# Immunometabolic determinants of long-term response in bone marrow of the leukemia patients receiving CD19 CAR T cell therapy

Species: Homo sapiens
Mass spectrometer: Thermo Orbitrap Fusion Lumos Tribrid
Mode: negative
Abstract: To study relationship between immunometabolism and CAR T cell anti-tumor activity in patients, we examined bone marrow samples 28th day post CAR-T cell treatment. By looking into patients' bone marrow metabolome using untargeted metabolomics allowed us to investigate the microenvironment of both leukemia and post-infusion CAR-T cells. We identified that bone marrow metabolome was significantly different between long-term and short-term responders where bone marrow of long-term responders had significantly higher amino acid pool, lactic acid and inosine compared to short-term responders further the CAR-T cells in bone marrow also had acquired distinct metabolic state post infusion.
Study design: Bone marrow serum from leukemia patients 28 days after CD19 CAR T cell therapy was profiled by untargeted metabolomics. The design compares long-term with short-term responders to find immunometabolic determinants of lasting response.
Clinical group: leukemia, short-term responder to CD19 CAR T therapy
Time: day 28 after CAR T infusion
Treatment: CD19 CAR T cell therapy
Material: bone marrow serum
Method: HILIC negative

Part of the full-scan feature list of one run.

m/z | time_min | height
182.0319 | 0.28 | 1.3e5
154.9474 | 0.28 | 1.3e5
383.1432 | 0.28 | 8.2e4
120.0165 | 0.28 | 8.0e4
172.9579 | 0.29 | 3.9e5
94.9250 | 0.30 | 8.0e4
287.9755 | 0.32 | 9.5e4
328.1684 | 0.32 | 8.9e4
356.1716 | 0.34 | 1.3e5
369.1273 | 0.34 | 1.1e5
93.0094 | 0.35 | 1.3e5
351.1345 | 0.35 | 1.1e5
115.0400 | 0.36 | 2.3e5
206.1550 | 0.37 | 1.1e5
130.0873 | 0.40 | 7.7e4
135.9710 | 0.43 | 8.0e4
113.9942 | 0.44 | 1.9e5
288.0024 | 0.45 | 1.5e5
114.0196 | 0.45 | 1.0e5
171.0275 | 0.46 | 8.4e4
157.0367 | 0.48 | 7.1e4
129.0193 | 0.50 | 9.1e4
169.0870 | 0.50 | 8.7e4
215.0924 | 0.52 | 7.8e4
112.9991 | 0.53 | 1.4e5
323.1690 | 0.53 | 7.7e4
375.1791 | 0.53 | 2.6e5
284.0833 | 0.53 | 1.1e5
183.1027 | 0.53 | 6.9e4
103.0401 | 0.55 | 2.2e5
102.0097 | 0.55 | 1.9e5
98.0247 | 0.55 | 1.5e5
154.0371 | 0.55 | 7.0e4
227.9732 | 0.58 | 1.9e5
165.0193 | 0.58 | 1.4e5
194.9058 | 0.61 | 2.3e5
171.0775 | 0.61 | 1.7e5
185.0819 | 0.61 | 9.4e4
112.0153 | 0.65 | 4.7e5
119.9760 | 0.65 | 1.0e5
116.0099 | 0.65 | 8.4e4
187.0976 | 0.66 | 9.8e4
115.0036 | 0.67 | 1.8e5
160.9114 | 0.67 | 1.3e5
94.9806 | 0.68 | 4.6e5
157.0870 | 0.68 | 1.6e5
398.9368 | 0.71 | 1.3e6
166.0146 | 0.71 | 1.3e5
178.2959 | 0.71 | 8.5e4
257.1759 | 0.72 | 7.7e4
74.7370 | 0.72 | 7.6e4
369.9974 | 0.72 | 7.4e4
253.0830 | 0.73 | 1.0e6
463.0629 | 0.73 | 1.0e6
246.9504 | 0.73 | 9.2e4
265.0387 | 0.73 | 7.0e4
283.0799 | 0.74 | 5.8e5
260.9896 | 0.74 | 1.6e5
143.0713 | 0.74 | 1.5e5
178.9937 | 0.74 | 1.4e5
100.9461 | 0.74 | 1.0e5
311.1853 | 0.74 | 9.5e4
284.1141 | 0.74 | 7.6e4
132.9234 | 0.74 | 7.2e4
98.9490 | 0.75 | 2.6e5
365.0950 | 0.75 | 2.5e5
217.0175 | 0.75 | 1.8e5
185.1183 | 0.75 | 1.4e5
231.0332 | 0.75 | 9.9e4
367.0921 | 0.75 | 7.6e4
242.1762 | 0.76 | 1.0e6
495.3154 | 0.76 | 6.6e5
163.0765 | 0.76 | 5.7e5
280.9525 | 0.76 | 5.4e5
224.9355 | 0.76 | 3.6e5
239.0674 | 0.76 | 3.4e5
271.0059 | 0.76 | 3.3e5
445.0522 | 0.76 | 2.7e5
228.1605 | 0.76 | 2.3e5
259.0644 | 0.76 | 1.4e5
471.1413 | 0.76 | 1.3e5
186.1136 | 0.76 | 1.3e5
176.9515 | 0.76 | 1.3e5
291.0181 | 0.76 | 1.3e5
272.0044 | 0.76 | 1.0e5
199.0976 | 0.76 | 9.0e4
155.0714 | 0.76 | 8.9e4
139.0149 | 0.76 | 7.6e4
215.1288 | 0.76 | 7.3e4
178.9486 | 0.76 | 7.1e4
489.2778 | 0.77 | 7.6e5
381.0901 | 0.77 | 6.2e5
208.9761 | 0.77 | 2.6e5
211.0248 | 0.77 | 2.5e5
283.1104 | 0.77 | 1.9e5
257.0126 | 0.77 | 1.9e5
279.0164 | 0.77 | 1.8e5
116.9322 | 0.77 | 1.7e5
259.0280 | 0.78 | 2.1e5
114.9492 | 0.78 | 1.3e5
95.9523 | 0.78 | 1.1e5
160.9433 | 0.78 | 9.9e4
212.9109 | 0.78 | 8.1e4
131.0713 | 0.78 | 7.5e4
201.1132 | 0.78 | 7.5e4
135.0451 | 0.79 | 1.4e6
242.9969 | 0.79 | 3.9e5
418.9738 | 0.79 | 3.0e5
149.0971 | 0.79 | 1.8e5
275.0231 | 0.79 | 1.5e5
291.0907 | 0.79 | 9.9e4
368.9766 | 0.80 | 1.1e6
278.9158 | 0.80 | 1.0e6
227.0384 | 0.80 | 7.3e5
412.9669 | 0.80 | 6.3e5
431.0731 | 0.80 | 3.7e5
307.0284 | 0.80 | 2.8e5
79.9572 | 0.80 | 2.3e5
453.9965 | 0.80 | 2.1e5
186.9803 | 0.80 | 1.9e5
433.0886 | 0.80 | 1.7e5
288.0128 | 0.80 | 1.5e5
158.9118 | 0.80 | 1.3e5
117.0557 | 0.80 | 1.2e5
433.0697 | 0.80 | 1.1e5
271.0647 | 0.81 | 1.4e6
188.9864 | 0.81 | 1.1e6
151.0401 | 0.81 | 5.7e5
485.9863 | 0.81 | 5.3e5
204.9812 | 0.81 | 3.6e5
305.0618 | 0.81 | 3.4e5
211.0360 | 0.81 | 1.3e5
447.0681 | 0.81 | 1.0e5
119.0502 | 0.82 | 1.0e6
193.1233 | 0.82 | 6.0e5
179.8827 | 0.82 | 5.8e5
331.0391 | 0.82 | 4.1e5
133.0659 | 0.82 | 2.5e5
291.9887 | 0.82 | 1.3e5
105.9202 | 0.82 | 9.3e4
283.0281 | 0.82 | 8.7e4
239.0021 | 0.82 | 8.4e4
177.0921 | 0.82 | 7.5e4
355.0835 | 0.83 | 9.9e5
367.2281 | 0.83 | 9.8e5
358.0580 | 0.83 | 7.9e5
201.0227 | 0.83 | 6.6e5
298.1298 | 0.83 | 6.5e5
373.0056 | 0.83 | 6.1e5
321.2106 | 0.83 | 5.1e5
569.1503 | 0.83 | 3.7e5
192.1156 | 0.83 | 3.1e5
295.8388 | 0.83 | 2.0e5
143.0502 | 0.83 | 1.4e5
174.9340 | 0.83 | 1.1e5
337.2056 | 0.84 | 6.0e5
352.0861 | 0.84 | 3.5e5
349.1116 | 0.84 | 2.7e5
307.1949 | 0.84 | 2.7e5
295.9905 | 0.84 | 2.4e5
240.9814 | 0.84 | 1.5e5
245.0129 | 0.84 | 1.2e5
251.0959 | 0.84 | 1.1e5
287.0033 | 0.84 | 1.0e5
159.0663 | 0.84 | 8.1e4
229.0177 | 0.85 | 5.0e5
107.0502 | 0.85 | 4.3e5
323.1898 | 0.85 | 3.9e5
243.0333 | 0.85 | 3.8e5
521.1168 | 0.85 | 3.4e5
136.8917 | 0.85 | 2.6e5
205.9418 | 0.85 | 2.5e5
216.8537 | 0.85 | 2.4e5
197.0205 | 0.85 | 2.2e5
230.0129 | 0.85 | 1.7e5
241.0178 | 0.85 | 1.5e5
194.9886 | 0.85 | 1.3e5
135.8948 | 0.85 | 1.1e5
168.9894 | 0.86 | 6.2e5
79.9573 | 0.86 | 5.7e5
547.3082 | 0.86 | 3.6e5
227.0021 | 0.86 | 3.1e5
173.9910 | 0.86 | 2.8e5
213.1496 | 0.86 | 1.8e5
158.9450 | 0.86 | 1.4e5
477.3049 | 0.86 | 1.2e5
94.9950 | 0.86 | 9.7e4
491.3206 | 0.86 | 7.0e5
223.0976 | 0.86 | 2.5e5
463.2893 | 0.86 | 2.0e5
227.1290 | 0.86 | 9.8e4
241.1446 | 0.86 | 9.0e4
171.0663 | 0.86 | 7.4e4
411.0941 | 0.86 | 7.4e4
479.3201 | 0.87 | 1.3e6
353.2003 | 0.87 | 9.8e5
149.0096 | 0.87 | 5.6e5
235.1214 | 0.87 | 3.8e5
675.5219 | 0.87 | 2.9e5
677.5371 | 0.87 | 2.6e5
109.0295 | 0.87 | 2.5e5
166.0404 | 0.87 | 2.0e5
199.1340 | 0.87 | 1.2e5
651.5224 | 0.87 | 1.2e5
203.0020 | 0.88 | 8.8e5
91.0220 | 0.88 | 6.8e5
297.0472 | 0.88 | 5.1e5
695.3133 | 0.88 | 3.9e5
93.0013 | 0.88 | 2.1e5
74.9907 | 0.88 | 1.9e5
315.0753 | 0.88 | 1.8e5
407.1692 | 0.88 | 1.2e5
585.3296 | 0.89 | 4.9e5
162.9824 | 0.89 | 3.6e5
201.9575 | 0.89 | 3.5e5
341.9661 | 0.89 | 3.3e5
281.0702 | 0.89 | 2.3e5
288.0088 | 0.89 | 2.1e5
265.0749 | 0.89 | 2.0e5
381.2441 | 0.89 | 1.8e5
178.8804 | 0.89 | 1.6e5
118.9924 | 0.89 | 1.6e5
290.1761 | 0.89 | 1.5e5
194.9606 | 0.89 | 1.5e5
229.1445 | 0.89 | 1.1e5
185.9625 | 0.89 | 7.1e4
134.8946 | 0.90 | 9.4e5
208.9405 | 0.90 | 5.3e5
220.1468 | 0.90 | 3.4e5
177.1285 | 0.90 | 3.3e5
289.9991 | 0.90 | 3.3e5
157.9010 | 0.90 | 3.0e5
521.3306 | 0.90 | 1.8e5
243.1602 | 0.90 | 1.4e5
228.9808 | 0.90 | 1.2e5
112.0027 | 0.90 | 1.1e5
104.0099 | 0.90 | 1.1e5
409.0537 | 0.90 | 9.9e4
179.0714 | 0.90 | 9.5e4
105.0162 | 0.90 | 8.3e4
271.9629 | 0.90 | 7.0e4
275.8487 | 0.91 | 1.2e6
443.2481 | 0.91 | 8.9e5
429.1082 | 0.91 | 8.8e5
481.2995 | 0.91 | 7.7e5
273.8508 | 0.91 | 6.7e5
421.2033 | 0.91 | 3.1e5
243.0098 | 0.91 | 2.8e5
407.1880 | 0.91 | 2.5e5
132.9918 | 0.91 | 2.4e5
287.0596 | 0.91 | 2.3e5
447.0648 | 0.91 | 2.1e5
292.1919 | 0.91 | 1.8e5
280.2362 | 0.91 | 1.2e5
273.1338 | 0.91 | 1.0e5
158.9431 | 0.91 | 1.0e5
233.1547 | 0.92 | 1.3e6
315.1367 | 0.92 | 1.0e6
451.3433 | 0.92 | 8.7e5
445.3695 | 0.92 | 8.7e5
353.1795 | 0.92 | 7.9e5
353.2159 | 0.92 | 7.8e5
477.2680 | 0.92 | 6.6e5
373.0448 | 0.92 | 2.9e5
314.0790 | 0.92 | 2.8e5
295.2281 | 0.92 | 1.4e5
247.1705 | 0.92 | 1.4e5
425.1102 | 0.92 | 1.3e5
146.9084 | 0.92 | 9.7e4
447.0984 | 0.93 | 1.3e6
282.0190 | 0.93 | 1.2e6
289.0750 | 0.93 | 1.2e6
91.2754 | 0.93 | 7.6e5
493.2995 | 0.93 | 7.3e5
91.2737 | 0.93 | 6.3e5
355.0894 | 0.93 | 5.6e5
352.2131 | 0.93 | 2.8e5
277.1446 | 0.93 | 1.6e5
183.0119 | 0.94 | 1.1e6
211.1339 | 0.94 | 7.4e5
495.2790 | 0.94 | 5.7e5
251.0596 | 0.94 | 5.7e5
405.3742 | 0.94 | 4.4e5
364.0855 | 0.94 | 4.4e5
425.2009 | 0.94 | 2.5e5
301.1664 | 0.95 | 6.8e5
96.9601 | 0.95 | 3.2e5
207.1390 | 0.95 | 2.4e5
395.2749 | 0.96 | 1.3e6
323.1693 | 0.96 | 6.9e5
437.4003 | 0.97 | 1.1e6
293.2489 | 0.97 | 9.3e5
393.3376 | 0.97 | 8.8e5
391.2625 | 0.97 | 6.9e5
381.3377 | 0.98 | 9.5e5
372.2757 | 0.98 | 8.4e5
535.4736 | 0.99 | 1.4e6
311.2595 | 0.99 | 1.3e6
465.3954 | 0.99 | 1.2e6
239.1652 | 0.99 | 1.0e6
339.2905 | 0.99 | 9.8e5
403.3215 | 0.99 | 4.1e5
160.9375 | 0.99 | 3.3e5
251.0962 | 1.00 | 4.4e5
178.2991 | 1.01 | 1.4e6
327.2906 | 1.01 | 1.3e6
497.3851 | 1.01 | 1.2e6
199.1704 | 1.01 | 1.2e6
389.3427 | 1.01 | 9.8e5
404.3618 | 1.01 | 7.5e5
227.9972 | 1.01 | 6.9e5
283.2282 | 1.01 | 6.6e5
405.3742 | 1.01 | 5.9e5
155.0018 | 1.01 | 2.9e5
481.3901 | 1.02 | 1.0e6
267.1966 | 1.02 | 7.3e5
114.9340 | 1.02 | 5.6e5
197.1548 | 1.02 | 4.8e5
455.3746 | 1.02 | 4.7e5
138.0197 | 1.02 | 4.4e5
255.1968 | 1.02 | 4.0e5
119.0170 | 1.02 | 3.7e5
589.4480 | 1.03 | 1.4e6
117.9286 | 1.03 | 1.4e6
469.3536 | 1.03 | 1.3e6
159.9393 | 1.03 | 1.2e6
569.4786 | 1.03 | 1.1e6
319.2290 | 1.03 | 1.0e6
477.3589 | 1.03 | 9.2e5
99.9258 | 1.03 | 5.7e5
543.4060 | 1.03 | 5.4e5
156.9447 | 1.03 | 5.3e5
383.3167 | 1.03 | 5.1e5
158.0611 | 1.03 | 4.1e5
455.3383 | 1.04 | 1.4e6
423.3124 | 1.04 | 1.1e6
487.3429 | 1.04 | 9.7e5
609.4739 | 1.04 | 9.5e5
135.0452 | 1.04 | 9.4e5
563.4321 | 1.04 | 8.4e5
229.1082 | 1.04 | 8.3e5
413.3279 | 1.04 | 7.3e5
215.0924 | 1.04 | 6.3e5
607.4587 | 1.04 | 6.2e5
441.3223 | 1.04 | 5.7e5
143.1077 | 1.04 | 5.1e5
257.1032 | 1.04 | 4.7e5
197.0819 | 1.04 | 3.1e5
267.1604 | 1.04 | 2.2e5
415.3224 | 1.05 | 1.3e6
339.2541 | 1.05 | 1.3e6
309.2074 | 1.05 | 1.2e6
553.4111 | 1.05 | 1.1e6
220.1469 | 1.05 | 1.1e6
551.3953 | 1.05 | 9.8e5
163.0765 | 1.05 | 9.8e5
451.3069 | 1.05 | 8.9e5
241.1809 | 1.05 | 8.5e5
243.1966 | 1.05 | 8.3e5
295.1553 | 1.05 | 8.2e5
321.2439 | 1.05 | 7.9e5
433.2964 | 1.05 | 7.3e5
285.2071 | 1.05 | 6.8e5
257.2122 | 1.05 | 6.7e5
442.3626 | 1.05 | 6.4e5
353.2700 | 1.05 | 6.4e5
239.1289 | 1.05 | 6.1e5
285.2435 | 1.05 | 6.1e5
213.1496 | 1.05 | 5.6e5
242.1762 | 1.05 | 1.1e6
429.3014 | 1.05 | 1.0e6
366.0731 | 1.05 | 1.0e6
253.1346 | 1.06 | 1.0e5
151.0708 | 1.07 | 9.2e4
287.9791 | 1.07 | 8.5e4
115.9207 | 1.08 | 9.4e5
352.0574 | 1.08 | 7.1e5
146.9084 | 1.08 | 2.4e5
101.9338 | 1.08 | 2.4e5
178.8805 | 1.08 | 1.9e5
155.8742 | 1.08 | 1.1e5
148.9065 | 1.08 | 1.0e5
180.8786 | 1.08 | 9.4e4
171.0775 | 1.08 | 9.0e4
761.5814 | 1.09 | 7.2e5
157.9010 | 1.09 | 6.2e5
759.5664 | 1.09 | 6.2e5
132.9234 | 1.09 | 4.9e5
341.9660 | 1.09 | 3.7e5
134.8946 | 1.09 | 3.0e5
142.9442 | 1.09 | 1.3e5
116.9208 | 1.09 | 1.1e5
113.9262 | 1.09 | 7.4e4
130.0873 | 1.13 | 7.5e4
309.2072 | 1.15 | 6.3e5
215.1652 | 1.15 | 3.0e5
285.2072 | 1.15 | 2.7e5
243.1966 | 1.15 | 2.5e5
299.1417 | 1.15 | 1.7e5
295.1913 | 1.15 | 1.6e5
